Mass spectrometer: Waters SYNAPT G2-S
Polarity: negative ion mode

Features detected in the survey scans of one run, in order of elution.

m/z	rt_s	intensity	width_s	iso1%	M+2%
489.259	438	7.4e4	16	23	-
510.242	438	3.9e4	16	47	16
419.220	438	2.8e4	16	22	-
443.219	438	1.0e4	16	29	-
801.253	438	8.2e3	16	-	-
419.073	438	4.0e3	16	-	-
775.295	438	2.6e3	24	-	-
465.105	438	2.4e3	16	-	-
449.134	443	8.3e4	17	20	4
567.305	443	2.4e4	29	-	-
431.220	443	1.5e4	20	24	-
447.247	443	5.2e3	20	-	-
517.118	443	4.8e3	20	28	-
521.062	443	3.9e3	20	-	-
467.253	443	2.8e3	13	-	-
493.270	446	8.9e3	29	-	-
445.235	446	6.2e3	41	-	-
471.251	446	5.4e3	32	26	-
359.165	446	4.0e3	24	-	-
611.365	446	3.1e3	17	-	-
328.154	446	2.8e3	17	-	-
411.195	451	1.3e4	17	-	-
441.204	451	1.1e4	17	26	-
453.203	451	3.0e3	34	-	-
512.258	455	3.0e4	17	37	12
395.201	455	2.3e4	17	22	-
491.276	455	1.1e4	20	-	-
227.127	455	5.3e3	13	-	-
463.186	455	3.0e3	17	-	-
288.616	459	7.0e3	33	28	-
373.181	459	4.6e3	15	-	-
253.142	459	3.9e3	20	-	-
279.611	459	2.8e3	28	36	-
473.265	459	2.7e3	15	-	-
397.181	459	2.4e3	15	-	-
325.180	463	1.0e4	36	22	-
293.175	463	6.4e3	20	16	-
409.180	463	4.5e3	16	-	-
399.195	466	8.5e3	28	-	-
223.132	466	5.0e3	16	-	-
289.102	466	3.3e3	23	-	-
725.379	471	5.6e3	16	-	-
397.216	479	5.4e4	12	21	-
411.195	479	3.6e4	12	-	-
465.202	479	7.2e3	12	-	-
447.229	488	1.3e4	12	-	-
205.121	488	6.9e3	15	-	-
579.325	491	8.3e3	16	-	-
449.246	503	3.7e5	16	23	-
573.168	511	3.6e3	20	-	-
299.255	544	5.3e3	20	-	-
339.195	547	8.6e3	43	21	7
265.145	547	2.7e3	97	15	16
311.198	559	6.3e3	16	25	-
116.928	575	1.6e4	169	-	-
327.123	579	3.4e3	15	-	-
341.137	587	4.3e3	12	-	-
144.923	600	3.4e3	108	17	-
355.152	607	1.8e4	15	27	-
100.934	607	6.0e3	144	-	-
297.149	612	4.5e3	53	21	7
265.145	615	2.3e4	28	16	5
409.305	643	6.2e3	20	-	-
383.184	648	2.6e3	21	40	-
321.170	727	3.7e3	31	20	9
311.165	763	1.5e4	61	20	6
309.170	768	3.4e3	25	16	-
134.894	788	3.0e3	257	-	-
264.931	796	4.9e3	60	7	11
248.957	800	4.0e4	24	-	-
112.985	800	3.7e4	20	-	-
316.943	800	3.1e4	25	-	-
180.972	800	1.3e4	20	-	-
772.775	800	4.7e3	15	18	24
484.860	800	4.5e3	20	15	-
636.804	800	3.9e3	15	12	-
788.749	800	3.5e3	15	26	32
416.875	800	2.9e3	71	-	-
306.914	800	2.8e3	28	-	-
720.764	800	2.6e3	20	-	-
384.928	803	1.9e4	25	-	-
452.913	803	1.5e4	25	-	-
187.940	808	3.1e3	13	-	-
116.928	812	2.7e4	16	-	-
117.928	812	3.1e3	16	-	-
224.060	816	3.9e3	20	28	-
145.930	828	1.3e4	36	-	-
235.924	828	6.9e3	43	5	-
352.848	828	4.9e3	28	-	-
101.941	828	4.6e3	41	4	-
195.912	828	3.6e3	51	-	-
420.834	828	3.0e3	39	20	10
151.923	831	3.4e3	51	-	-
356.825	831	2.8e3	36	14	-
